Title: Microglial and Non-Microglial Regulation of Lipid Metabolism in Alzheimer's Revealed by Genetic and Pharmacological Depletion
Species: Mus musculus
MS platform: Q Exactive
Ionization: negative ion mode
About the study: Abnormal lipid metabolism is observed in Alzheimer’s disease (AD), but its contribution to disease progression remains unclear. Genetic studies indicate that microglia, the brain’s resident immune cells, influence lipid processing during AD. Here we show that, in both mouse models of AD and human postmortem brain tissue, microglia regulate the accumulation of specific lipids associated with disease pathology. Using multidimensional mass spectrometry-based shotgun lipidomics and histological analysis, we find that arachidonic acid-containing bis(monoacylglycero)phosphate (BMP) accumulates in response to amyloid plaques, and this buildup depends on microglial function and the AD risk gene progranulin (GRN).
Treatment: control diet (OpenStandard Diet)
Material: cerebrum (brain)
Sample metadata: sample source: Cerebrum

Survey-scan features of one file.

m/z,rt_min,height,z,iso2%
894.940,2.73,2.9e3,-,-
966.848,2.74,3.1e3,-,-
728.902,2.76,2.6e3,-,-
676.440,2.77,2.1e4,-,-
859.930,2.77,2.0e4,-,-
976.420,2.77,1.9e4,-,-
862.605,2.77,1.8e4,-,-
760.439,2.77,1.7e4,-,-
942.419,2.77,1.6e4,-,-
757.934,2.77,1.5e4,-,-
812.537,2.77,1.4e4,-,-
575.442,2.77,1.3e4,-,-
783.929,2.77,1.3e4,-,-
834.618,2.77,1.1e4,1,-
905.618,2.77,1.1e4,-,-
900.923,2.77,9.8e3,-,-
792.437,2.77,9.7e3,-,-
812.578,2.77,9.0e3,-,-
551.953,2.77,8.9e3,-,-
860.432,2.77,8.6e3,-,-
845.563,2.77,8.1e3,-,-
727.000,2.77,7.8e3,-,-
838.538,2.77,7.7e3,-,-
893.534,2.77,7.5e3,-,-
883.923,2.77,7.4e3,-,-
880.941,2.77,7.0e3,-,-
593.284,2.77,6.8e3,-,-
598.706,2.77,6.7e3,-,-
659.401,2.77,6.3e3,-,-
834.559,2.79,8.3e3,-,-
574.312,2.79,7.0e3,-,-
855.499,2.79,6.4e3,-,-
959.865,2.79,5.5e3,-,-
970.840,2.79,5.3e3,-,-
642.427,2.79,5.1e3,-,-
611.093,2.79,4.7e3,-,-
982.862,2.80,7.2e3,-,-
801.545,2.80,6.0e3,-,-
598.494,2.82,5.8e3,-,-
961.935,2.82,5.3e3,-,-
744.950,2.82,4.9e3,-,-
725.490,2.83,8.3e3,2,-
916.852,2.83,6.2e3,-,-
887.476,2.83,5.5e3,-,-
727.001,2.83,9.0e3,-,-
751.502,2.83,4.5e3,-,-
623.465,2.85,5.2e3,-,-
626.443,2.86,2.2e4,1,-
857.927,2.86,2.1e4,-,-
684.942,2.86,2.1e4,-,-
700.937,2.86,2.1e4,-,-
962.970,2.86,2.1e4,-,-
650.940,2.86,2.1e4,-,-
976.420,2.86,2.0e4,2,-
996.971,2.86,2.0e4,-,-
850.927,2.86,2.0e4,-,-
577.453,2.86,1.9e4,-,-
904.945,2.86,1.9e4,-,-
909.422,2.86,1.9e4,2,-
640.946,2.86,1.8e4,-,-
768.953,2.86,1.8e4,-,-
983.809,2.86,1.8e4,-,-
859.426,2.86,1.8e4,-,-
710.444,2.86,1.7e4,-,-
740.939,2.86,1.7e4,-,-
933.919,2.86,1.7e4,-,-
986.931,2.86,1.7e4,-,-
833.927,2.86,1.6e4,-,-
574.955,2.86,1.6e4,-,-
641.424,2.86,1.4e4,-,-
734.938,2.86,1.4e4,-,-
600.943,2.86,1.4e4,-,-
817.932,2.86,1.4e4,-,-
724.483,2.86,1.4e4,-,-
922.917,2.86,1.3e4,-,-
760.484,2.86,1.3e4,-,-
892.426,2.86,1.3e4,-,-
576.446,2.86,1.3e4,-,-
592.451,2.86,1.3e4,-,-
559.455,2.86,1.3e4,-,-
802.956,2.86,1.2e4,-,-
575.954,2.86,1.2e4,-,-
670.957,2.86,1.1e4,-,-
940.921,2.86,1.1e4,-,-
658.937,2.86,1.1e4,-,-
841.531,2.86,1.1e4,-,-
759.433,2.86,1.1e4,-,-
840.931,2.86,1.0e4,-,-
552.271,2.86,1.0e4,-,-
943.423,2.86,1.0e4,-,-
875.429,2.86,1.0e4,-,-
842.431,2.86,9.9e3,-,-
867.929,2.86,9.8e3,-,-
902.950,2.86,9.5e3,-,-
773.993,2.86,9.5e3,-,-
586.862,2.86,8.9e3,-,-
562.585,2.86,8.5e3,-,-
565.517,2.86,7.9e3,-,-
664.345,2.86,7.6e3,-,-
595.913,2.86,7.4e3,-,-
